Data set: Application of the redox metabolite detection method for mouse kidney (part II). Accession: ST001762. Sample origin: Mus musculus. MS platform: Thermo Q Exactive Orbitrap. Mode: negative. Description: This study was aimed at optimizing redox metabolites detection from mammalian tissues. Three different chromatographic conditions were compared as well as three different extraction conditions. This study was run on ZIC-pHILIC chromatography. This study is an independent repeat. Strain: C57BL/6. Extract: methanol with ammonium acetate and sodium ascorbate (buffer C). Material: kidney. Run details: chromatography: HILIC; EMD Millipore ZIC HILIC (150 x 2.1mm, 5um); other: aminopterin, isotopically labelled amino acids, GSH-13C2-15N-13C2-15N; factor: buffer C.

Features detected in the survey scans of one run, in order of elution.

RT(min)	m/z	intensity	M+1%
5.49	143.035	1.1e5	-
5.49	159.030	1.1e5	-
5.49	251.104	8.3e4	-
5.49	223.028	8.0e4	-
5.51	288.986	2.5e5	-
5.51	205.160	1.5e5	-
5.51	279.109	1.0e5	-
5.51	237.008	7.7e4	-
5.51	227.072	7.2e4	-
5.54	204.088	2.7e5	-
5.54	221.012	2.1e5	-
5.54	117.056	1.3e5	-
5.54	417.079	1.1e5	-
5.54	144.111	1.0e5	-
5.54	255.032	7.9e4	-
5.56	424.056	6.0e5	20
5.56	188.045	5.3e5	-
5.56	113.024	2.8e5	-
5.56	215.054	2.0e5	-
5.56	143.071	1.8e5	-
5.56	142.087	1.7e5	-
5.56	188.939	9.1e4	-
5.56	288.053	8.9e4	-
5.56	207.045	7.7e4	-
5.58	137.105	6.2e5	-
5.58	89.029	5.6e5	-
5.58	161.046	4.0e5	-
5.58	257.089	3.9e5	14
5.58	393.085	2.4e5	-
5.58	122.968	2.3e5	-
5.58	89.031	1.3e5	-
5.58	324.167	1.1e5	-
5.58	338.972	8.2e4	-
5.61	291.089	6.2e5	-
5.61	387.078	3.2e5	-
5.61	161.009	2.5e5	-
5.61	290.093	1.9e5	-
5.61	114.020	1.7e5	-
5.61	154.087	1.3e5	-
5.61	283.104	1.1e5	-
5.61	159.030	1.1e5	-
5.61	340.052	1.0e5	-
5.61	387.151	9.9e4	5
5.63	235.039	2.2e5	-
5.63	206.067	1.7e5	-
5.63	208.029	1.5e5	-
5.63	354.141	1.4e5	-
5.63	130.082	1.2e5	-
5.63	320.085	1.0e5	-
5.63	224.083	9.3e4	-
5.63	96.970	8.9e4	-
5.66	152.002	2.8e5	-
5.66	123.902	2.5e5	-
5.66	112.987	1.5e5	-
5.66	255.062	1.0e5	-
5.66	220.029	9.8e4	-
5.66	301.057	7.8e4	-
5.66	292.093	7.5e4	-
5.68	115.076	7.3e5	-
5.68	200.020	3.3e5	-
5.68	229.083	2.5e5	-
5.68	142.999	2.4e5	-
5.68	253.032	1.4e5	-
5.68	257.987	1.2e5	-
5.68	255.098	1.1e5	-
5.68	137.941	1.0e5	-
5.68	146.966	9.4e4	-
5.68	431.587	9.3e4	38
5.68	107.934	9.1e4	-
5.68	171.066	7.8e4	-
5.68	326.188	7.5e4	-
5.68	540.102	7.4e4	-
5.68	142.015	7.2e4	-
5.71	169.087	9.4e4	-
5.71	163.062	9.0e4	-
5.71	145.051	7.7e4	-
5.71	518.120	7.3e4	50
5.71	123.056	7.3e4	-
5.73	89.022	2.7e5	-
5.73	329.048	1.4e5	-
5.73	323.062	9.5e4	-
5.73	579.119	8.4e4	14
5.73	173.001	7.9e4	-
5.73	381.032	7.3e4	-
5.78	330.069	3.0e5	-
5.78	763.566	9.4e4	-
5.78	352.051	9.0e4	-
5.81	351.057	4.2e5	11
5.81	492.172	1.0e5	-
5.81	264.109	7.4e4	-
5.83	470.190	2.8e5	-
5.83	305.030	1.8e5	-
5.83	269.126	1.3e5	-
5.83	573.111	9.0e4	-
5.83	392.048	7.5e4	-
5.86	255.019	2.5e5	-
5.86	202.109	1.4e5	-
5.86	158.119	1.3e5	-
5.86	738.273	1.0e5	-
5.86	184.098	8.9e4	-
5.88	267.062	2.2e5	-
5.88	558.141	1.3e5	-
5.88	173.001	1.2e5	-
5.88	147.947	1.0e5	-
5.88	256.020	9.7e4	-
5.88	307.105	8.5e4	-
5.90	171.041	1.3e5	-
5.90	471.193	1.0e5	-
5.90	543.140	7.6e4	15
5.93	686.146	6.7e5	32
5.93	352.089	6.1e5	14
5.93	334.078	3.2e5	-
5.93	343.069	2.5e5	-
5.93	267.085	2.5e5	-
5.93	152.002	2.3e5	-
5.93	160.098	1.3e5	-
5.93	349.080	1.2e5	-
5.93	351.105	1.0e5	-
5.95	367.041	1.9e5	4
5.95	557.138	4.9e5	-
5.95	652.236	1.6e5	-
5.95	362.056	1.5e5	-
5.95	141.017	1.4e5	-
5.95	674.219	1.2e5	16
5.95	231.099	1.1e5	-
5.95	193.024	9.2e4	-
5.95	125.900	8.0e4	-
5.95	118.041	7.6e4	-
5.95	154.015	7.6e4	-
5.95	349.031	7.4e4	-
5.98	267.058	3.1e5	-
5.98	264.019	1.5e5	-
5.98	173.002	1.4e5	-
5.98	187.025	1.4e5	-
5.98	88.004	9.7e4	-
5.98	144.111	8.3e4	-
5.98	193.009	8.1e4	-
5.98	218.031	8.0e4	-
6.00	395.077	4.4e5	-
6.00	267.088	3.6e5	-
6.00	382.045	1.5e5	-
6.00	267.093	1.2e5	-
6.00	199.012	1.0e5	-
6.00	409.111	7.9e4	-
6.00	259.046	7.2e4	-
6.02	355.052	7.4e5	-
6.03	196.073	2.6e5	-
6.03	452.592	1.7e5	35
6.03	177.041	1.5e5	-
6.03	248.078	1.5e5	-
6.03	74.025	1.2e5	-
6.03	271.057	1.1e5	-
6.05	366.040	7.2e5	-
6.05	163.025	6.5e5	-
6.05	129.032	1.9e5	-
6.05	356.055	1.7e5	-
6.05	769.317	1.5e5	-
6.05	230.115	1.3e5	-
6.05	171.078	1.1e5	-
6.05	245.114	1.0e5	-
6.05	257.078	9.3e4	-
6.05	228.205	8.3e4	-
6.05	374.037	7.8e4	-
6.05	292.043	7.6e4	-
6.07	347.037	3.3e5	20
6.07	364.035	7.7e4	-
6.08	268.070	6.6e5	-
6.08	298.070	5.8e5	11
6.08	136.028	5.1e5	-
6.08	150.017	3.8e5	-
6.08	418.099	2.6e5	31
6.08	149.045	2.5e5	-
6.08	133.014	2.5e5	-
6.08	277.050	2.5e5	-
6.08	424.579	2.4e5	-
6.08	147.066	2.1e5	-
6.08	376.100	2.0e5	-
6.08	308.045	1.9e5	-
6.08	102.056	1.7e5	-
6.08	475.352	1.6e5	-
6.08	88.040	1.5e5	-
6.08	322.115	1.4e5	-
6.08	458.117	1.2e5	-
6.08	285.146	1.2e5	8
6.08	134.049	1.2e5	-
6.08	377.067	1.2e5	41
6.08	139.999	1.1e5	-
6.08	317.052	1.1e5	-
6.08	189.041	1.1e5	-
6.08	468.046	9.9e4	-
6.08	318.077	9.8e4	-
6.08	124.988	9.6e4	-
6.08	465.100	9.2e4	-
6.08	324.073	8.5e4	-
6.08	169.062	8.4e4	-
6.08	478.162	7.6e4	-
6.08	433.114	7.5e4	-
6.08	323.102	7.5e4	-
6.08	324.034	7.3e4	-
6.10	153.067	2.1e5	-
6.10	112.012	1.8e5	-
6.10	344.036	1.7e5	-
6.10	297.040	1.6e5	-
6.10	130.931	1.4e5	-
6.10	290.059	1.3e5	-
6.10	233.078	1.2e5	-
6.10	78.959	1.1e5	-
6.10	270.081	1.0e5	-
6.10	148.039	1.0e5	-
6.10	250.145	9.9e4	-
6.10	203.050	8.2e4	-
6.10	419.082	7.5e4	-
6.12	283.069	5.3e5	-
6.12	406.135	4.3e5	-
6.12	244.094	4.2e5	15
6.12	203.020	2.8e5	-
6.12	217.119	2.7e5	-
6.12	304.043	2.6e5	20
6.12	134.082	2.5e5	-
6.12	290.088	2.3e5	-
6.12	463.072	2.2e5	-
6.12	151.051	2.0e5	-
6.12	126.905	1.8e5	-
6.12	459.101	1.8e5	47
6.12	276.018	1.7e5	-
6.12	350.066	1.4e5	-
6.12	128.041	1.3e5	-
6.12	558.170	9.3e4	16
6.12	274.003	9.0e4	-
6.15	165.032	6.5e5	-
6.15	216.088	2.4e5	-
6.15	100.053	2.3e5	-
6.15	425.084	1.9e5	-
6.15	382.063	1.7e5	-
6.15	219.015	1.6e5	-
6.15	205.160	1.4e5	-
6.15	248.023	1.4e5	-
6.15	365.055	1.3e5	-
6.15	339.057	1.1e5	-
6.15	373.023	1.1e5	-
6.15	257.030	9.1e4	-
6.15	379.072	8.5e4	-
6.15	91.040	8.3e4	-
6.15	123.056	8.3e4	-
6.15	103.015	8.2e4	-
6.15	197.987	7.6e4	-
6.15	281.015	7.4e4	-
6.17	173.540	1.9e5	-
6.17	320.162	1.5e5	-
6.17	118.015	1.4e5	-
6.17	495.119	1.3e5	31
6.17	208.029	1.3e5	-
6.17	135.026	1.2e5	-
6.17	281.114	8.9e4	-
6.17	312.071	7.7e4	-
6.17	182.013	7.2e4	-
6.19	340.071	2.1e5	-
6.19	322.060	8.4e4	-
6.20	83.014	5.0e5	-
6.20	154.058	3.7e5	-
6.20	243.045	3.6e5	12
6.20	96.977	3.4e5	-
6.20	305.063	2.5e5	-
6.20	422.040	2.4e5	21
6.20	220.029	2.4e5	-
6.20	318.047	2.3e5	-
6.20	186.023	2.2e5	-
6.20	369.008	1.8e5	-
6.20	273.025	1.8e5	-
6.20	72.993	1.6e5	-
6.20	225.065	1.6e5	-
6.20	156.013	1.4e5	-
6.20	138.020	1.2e5	-
6.20	261.055	9.9e4	-
6.20	275.041	9.6e4	-
6.20	394.045	9.0e4	35
6.20	287.005	8.3e4	-
6.20	255.366	7.2e4	-
6.22	76.970	6.3e5	-
6.22	126.020	5.3e5	-
6.22	199.025	4.0e5	-
6.22	384.061	3.3e5	-
6.22	176.002	2.3e5	-
6.22	142.033	2.2e5	-
6.22	361.089	1.7e5	-
6.22	273.055	1.5e5	-
6.22	202.109	1.4e5	-
6.22	287.052	1.2e5	-
6.22	255.062	9.5e4	-
6.22	116.934	9.4e4	-
6.22	234.697	7.2e4	-
6.24	351.050	3.2e5	12
6.24	379.100	2.9e5	15
6.25	369.061	6.8e5	13
6.25	194.991	3.2e5	-
6.25	368.030	3.0e5	12
6.25	440.051	2.8e5	-
6.25	412.056	2.4e5	15
6.25	321.047	1.9e5	20
6.25	154.999	1.5e5	-
6.25	256.992	1.3e5	-
6.25	133.087	9.9e4	-
6.25	151.001	8.0e4	-
6.25	179.030	7.7e4	-
6.25	335.063	7.3e4	-
6.27	432.085	6.0e5	31
6.27	340.104	4.2e5	-
6.27	366.051	1.3e5	-
6.27	289.050	1.2e5	-
6.27	308.064	1.2e5	-
6.27	129.024	1.0e5	-
6.27	308.078	9.8e4	-
6.27	191.011	9.7e4	-
6.27	145.034	8.9e4	-
6.27	86.033	7.3e4	-
6.27	160.950	7.3e4	-
6.27	218.031	7.2e4	-
6.30	349.089	1.6e5	-
6.30	125.900	8.3e4	-
6.32	143.046	2.8e5	-
6.32	178.037	1.3e5	-
6.32	865.182	9.8e4	-
6.32	284.125	8.0e4	-
6.34	226.997	7.2e5	10
6.35	146.046	7.4e5	-
6.35	142.015	4.1e5	-
6.35	401.058	3.8e5	17
6.35	109.041	1.2e5	-
6.35	265.093	9.8e4	-
6.35	441.081	9.7e4	-
6.35	173.057	9.5e4	-
6.35	499.088	9.4e4	-
6.35	100.004	7.3e4	-
6.35	341.108	7.2e4	-
6.36	338.073	2.2e5	-
6.37	88.988	1.5e5	-
6.37	215.067	1.0e5	-
6.37	167.035	9.5e4	-
6.37	311.062	8.5e4	-
6.39	249.055	6.2e5	10
6.39	255.032	2.8e5	-
6.39	201.088	1.9e5	-
6.39	152.981	1.8e5	-
6.39	381.032	1.2e5	-
6.39	159.078	1.2e5	-
6.39	137.941	1.2e5	-
6.39	391.155	8.1e4	-
6.42	161.009	6.5e5	-
6.42	189.041	6.4e5	-
6.42	353.037	3.0e5	17
6.42	199.016	1.2e5	-
6.42	107.934	1.2e5	-
6.42	154.015	9.1e4	-
6.42	256.046	8.8e4	-
6.42	124.004	8.6e4	-
6.42	117.056	7.8e4	-
6.44	529.071	1.6e5	18
6.44	414.088	9.7e4	28
6.44	86.000	9.3e4	-
6.49	421.183	3.4e5	-
6.49	151.001	9.2e4	-
6.52	75.009	7.3e5	-
6.52	136.040	7.1e5	11
6.52	413.084	5.9e5	-
6.52	71.014	5.9e5	-
6.52	154.051	3.0e5	-
6.52	127.004	1.1e5	-
6.52	113.024	1.0e5	-
6.52	604.097	9.7e4	-
6.52	134.028	9.5e4	-
6.52	359.039	8.6e4	32
6.52	394.100	7.2e4	-
6.54	105.936	2.3e5	-
6.54	191.028	2.2e5	-
6.54	199.098	2.0e5	-
6.54	129.024	1.4e5	-
6.54	301.545	1.4e5	-
6.54	457.157	1.0e5	-
6.54	216.099	1.0e5	-
6.54	131.035	1.0e5	-
6.54	422.187	9.3e4	-
6.54	110.985	8.3e4	-
6.57	155.046	3.7e5	-
6.57	129.014	1.6e5	-
6.57	99.045	1.3e5	-
6.57	100.040	1.0e5	-
6.57	381.021	7.6e4	-
6.59	207.004	2.7e5	-
6.59	158.127	1.3e5	-
6.59	221.067	1.0e5	-
6.59	96.985	9.3e4	-
6.61	242.078	3.3e5	-
6.62	91.022	6.5e5	-
6.62	417.572	2.6e5	35
6.62	191.011	2.5e5	-
6.62	399.032	1.6e5	-
6.62	464.189	1.5e5	21
6.62	187.026	1.3e5	-
6.62	110.025	1.2e5	-
6.62	223.046	8.5e4	-
